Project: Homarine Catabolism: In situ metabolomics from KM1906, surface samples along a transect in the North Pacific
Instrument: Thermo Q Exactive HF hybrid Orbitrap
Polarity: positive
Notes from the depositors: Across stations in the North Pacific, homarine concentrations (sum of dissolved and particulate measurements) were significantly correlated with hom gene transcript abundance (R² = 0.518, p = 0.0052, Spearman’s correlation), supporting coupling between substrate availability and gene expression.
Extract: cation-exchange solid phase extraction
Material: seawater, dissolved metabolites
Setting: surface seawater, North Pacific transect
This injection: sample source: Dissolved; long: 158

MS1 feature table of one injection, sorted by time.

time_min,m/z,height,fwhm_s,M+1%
3.45,167.107,2.3e4,14,-
3.45,316.285,2.1e4,24,-
3.45,181.122,1.8e4,36,-
3.45,363.088,1.5e4,5,-
3.46,229.118,2.8e4,59,-
3.46,275.278,2.0e4,33,-
3.46,155.107,1.9e4,14,-
3.48,172.097,3.3e4,53,-
3.48,166.975,2.1e4,31,-
3.49,174.033,2.5e4,18,-
3.49,475.298,2.2e4,17,-
3.49,251.985,1.7e4,20,-
3.51,306.181,1.8e4,16,-
3.51,278.203,1.5e4,8,-
3.53,150.113,6.0e4,26,-
3.53,148.039,1.7e4,29,-
3.53,160.023,1.6e4,39,-
3.53,128.082,1.5e4,21,-
3.54,200.128,1.5e4,13,-
3.56,243.207,2.5e4,24,-
3.56,228.123,1.7e4,15,-
3.56,82.066,1.5e4,24,-
3.57,141.114,7.3e4,8,-
3.57,258.279,1.6e4,5,-
3.57,383.115,1.6e4,13,-
3.60,84.058,3.3e4,10,-
3.63,141.984,1.6e4,7,-
3.65,113.060,2.0e4,31,-
3.65,167.082,1.8e4,107,-
3.65,142.004,1.7e4,19,-
3.66,482.406,1.8e4,57,-
3.66,170.154,1.7e4,15,-
3.66,217.119,1.7e4,14,-
3.68,342.108,5.9e4,170,-
3.68,66.035,2.7e4,115,-
3.68,251.223,2.1e4,99,-
3.68,117.074,2.0e4,24,-
3.68,234.134,1.8e4,38,-
3.68,318.301,1.7e4,56,-
3.68,72.045,1.6e4,30,-
3.70,246.134,3.6e4,28,-
3.70,127.050,3.6e4,13,-
3.70,145.097,2.5e4,34,-
3.70,273.254,2.5e4,106,-
3.70,460.270,1.8e4,29,-
3.70,111.044,1.6e4,20,-
3.71,128.071,2.3e4,30,-
3.71,222.113,1.9e4,51,-
3.71,152.128,1.7e4,15,-
3.73,138.033,2.3e4,18,-
3.73,100.040,1.6e4,22,-
3.74,302.306,2.2e4,98,-
3.74,159.157,1.5e4,50,-
3.76,136.112,1.7e4,5,-
3.76,371.327,1.7e4,46,-
3.76,311.149,1.7e4,9,-
3.77,141.983,1.9e4,13,-
3.77,227.301,1.7e4,22,-
3.77,663.455,1.7e4,9,-
3.79,159.999,6.4e4,21,-
3.79,381.384,1.7e4,49,-
3.79,208.191,1.5e4,44,-
3.80,160.097,2.6e4,169,-
3.82,117.042,2.4e4,22,-
3.82,284.295,1.5e4,22,-
3.84,91.030,6.1e4,228,-
3.84,110.060,3.6e4,41,-
3.84,202.032,2.5e4,10,-
3.84,65.027,1.9e4,80,-
3.84,125.082,1.7e4,19,-
3.84,155.107,1.6e4,19,-
3.84,268.155,1.5e4,8,-
3.84,391.961,1.5e4,27,-
3.85,261.121,5.2e4,61,-
3.85,208.128,4.0e4,28,-
3.85,258.280,1.7e4,40,-
3.87,93.045,4.5e4,45,-
3.87,89.060,1.9e4,52,-
3.88,193.095,2.1e4,86,-
3.88,191.128,2.1e4,76,-
3.88,306.181,2.0e4,7,-
3.88,181.123,1.8e4,20,-
3.88,533.281,1.6e4,8,-
3.90,114.105,2.5e4,44,-
3.90,401.888,1.9e4,50,-
3.90,147.081,1.9e4,28,-
3.90,123.117,1.5e4,33,-
3.93,182.118,4.9e4,19,-
3.94,112.112,1.9e4,45,-
3.94,319.055,1.7e4,43,-
3.96,344.076,1.8e4,22,-
3.98,388.212,2.9e4,138,-
3.98,419.992,1.7e4,26,-
3.98,141.043,1.7e4,18,-
3.98,101.080,1.6e4,43,-
3.99,140.046,6.3e4,24,-
3.99,384.359,3.7e4,68,-
3.99,316.285,1.6e4,26,-
4.01,334.944,1.8e4,12,-
4.02,315.301,4.5e4,46,-
4.02,318.300,1.9e4,77,-
4.02,183.102,1.5e4,20,-
4.02,120.081,1.5e4,7,-
4.04,234.134,2.0e4,46,-
4.05,413.052,2.4e4,60,-
4.05,399.891,2.0e4,42,-
4.05,268.155,1.6e4,46,-
4.05,111.081,1.5e4,14,-
4.07,338.056,6.0e4,11,-
4.07,383.114,3.6e4,11,-
4.07,202.217,2.1e4,20,-
4.07,172.133,1.8e4,39,-
4.08,120.056,2.3e4,20,-
4.08,437.346,2.0e4,108,-
4.08,227.297,1.9e4,18,-
4.08,153.077,1.8e4,22,-
4.10,478.866,2.9e4,6,-
4.10,399.395,2.0e4,17,-
4.10,105.070,1.5e4,20,-
4.11,113.035,2.3e4,31,-
4.11,438.379,2.1e4,174,-
4.11,709.516,2.0e4,125,-
4.11,106.066,1.9e4,37,-
4.11,182.081,1.5e4,11,-
4.13,124.040,6.7e4,37,-
4.13,141.066,4.5e4,28,-
4.13,146.081,2.6e4,23,-
4.13,114.128,1.7e4,22,-
4.15,227.201,1.8e4,125,-
4.15,213.065,1.8e4,7,-
4.16,133.064,1.6e4,15,-
4.18,115.087,5.6e4,16,-
4.18,104.107,1.9e4,81,-
4.18,123.041,1.7e4,33,-
4.18,210.029,1.7e4,10,-
4.18,95.019,1.5e4,32,-
4.19,100.040,1.5e4,27,-
4.24,82.066,2.3e4,60,-
4.24,126.092,1.8e4,73,-
4.24,482.406,1.6e4,9,-
4.25,112.051,3.7e4,37,-
4.27,122.060,2.2e4,63,-
4.27,227.294,2.0e4,12,-
4.27,255.075,1.8e4,24,-
4.27,246.243,1.7e4,44,-
4.27,186.113,1.6e4,12,-
4.29,143.054,5.4e4,22,-
4.29,158.081,1.7e4,74,-
4.29,147.081,1.6e4,20,-
4.30,278.903,2.1e4,39,-
4.30,88.096,1.8e4,48,-
4.30,311.149,1.6e4,16,-
4.30,168.066,1.6e4,5,-
4.32,425.267,1.8e4,57,-
4.32,107.086,1.6e4,16,-
4.33,142.004,1.9e4,84,-
4.35,153.091,1.6e4,13,-
4.36,170.045,5.3e4,25,-
4.36,112.040,2.5e4,23,-
4.36,343.154,2.1e4,33,-
4.36,227.291,2.1e4,11,-
4.36,452.395,1.8e4,10,-
4.36,209.013,1.8e4,87,-
4.36,188.027,1.8e4,29,-
4.36,169.122,1.7e4,47,-
4.36,262.238,1.6e4,27,-
4.36,240.171,1.5e4,6,-
4.38,261.144,2.0e4,30,-
4.38,552.872,1.5e4,9,-
4.39,219.134,3.2e4,27,-
4.39,288.113,2.6e4,44,-
4.39,382.131,1.7e4,18,-
4.41,405.135,6.5e4,35,22
4.41,314.147,2.6e4,113,-
4.42,304.248,1.7e4,13,-
4.44,278.212,1.9e4,54,-
4.44,192.123,1.9e4,74,-
4.44,422.869,1.6e4,20,-
4.46,384.157,3.5e4,39,-
4.46,157.061,1.5e4,35,-
4.46,334.945,1.5e4,7,-
4.46,216.067,1.5e4,9,-
4.47,170.154,2.0e4,87,-
4.47,166.975,1.9e4,30,-
4.47,153.077,1.7e4,11,-
4.47,78.956,1.7e4,66,-
4.49,123.056,3.9e4,14,-
4.49,150.085,2.4e4,40,-
4.49,218.073,2.2e4,43,-
4.49,134.097,1.9e4,6,-
4.49,168.158,1.9e4,29,-
4.49,120.081,1.6e4,24,-
4.49,189.149,1.6e4,17,-
4.49,330.264,1.5e4,13,-
4.50,120.056,3.5e4,10,-
4.50,110.072,2.8e4,35,-
4.50,222.113,2.2e4,34,-
4.50,144.081,2.1e4,23,-
4.50,134.064,2.0e4,47,-
4.50,382.130,1.8e4,11,-
